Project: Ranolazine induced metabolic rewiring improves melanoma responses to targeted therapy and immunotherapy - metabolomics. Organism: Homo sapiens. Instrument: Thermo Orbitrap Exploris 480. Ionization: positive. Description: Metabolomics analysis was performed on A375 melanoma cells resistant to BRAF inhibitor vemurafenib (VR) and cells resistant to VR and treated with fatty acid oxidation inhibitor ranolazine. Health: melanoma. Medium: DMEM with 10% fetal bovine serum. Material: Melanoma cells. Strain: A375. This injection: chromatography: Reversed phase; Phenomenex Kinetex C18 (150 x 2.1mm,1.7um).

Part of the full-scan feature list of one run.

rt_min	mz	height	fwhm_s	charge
2.72	179.093	3.6e5	2	-
2.72	155.129	2.1e5	4	-
2.73	112.018	4.3e5	8	-
2.73	122.071	3.6e5	3	-
2.73	136.087	2.9e5	4	-
2.73	147.067	7.5e4	2	-
2.73	134.071	7.0e4	2	-
2.73	108.056	7.0e4	7	-
2.73	183.988	6.2e4	4	-
2.73	112.520	4.5e4	1	-
2.74	90.008	1.1e5	2	-
2.74	297.240	8.6e4	2	-
2.74	410.732	5.5e4	4	-
2.74	114.091	4.6e4	24	-
2.74	135.079	9.4e4	5	-
2.74	850.555	4.4e4	16	1
2.75	352.321	1.5e5	2	1
2.75	374.303	1.2e5	2	-
2.75	427.246	7.3e4	2	-
2.75	772.078	5.9e4	12	-
2.75	614.484	5.4e4	3	-
2.75	422.732	4.1e4	6	-
2.75	144.982	9.5e5	9	-
2.75	482.275	4.8e4	38	-
2.76	90.977	1.3e5	14	-
2.77	570.458	1.1e5	4	1
2.77	90.008	1.1e5	4	-
2.79	482.405	8.8e5	3	1
2.79	206.140	7.1e4	1	-
2.79	178.099	6.5e4	3	-
2.79	164.118	4.8e4	2	-
2.79	770.510	4.7e4	15	-
2.79	255.232	4.0e4	2	-
2.79	82.056	3.7e4	9	-
2.79	153.113	4.2e5	2	-
2.79	179.093	3.3e5	2	1
2.79	69.045	2.4e5	42	-
2.79	165.113	2.2e5	2	-
2.79	167.129	2.1e5	2	-
2.79	114.103	1.4e5	4	-
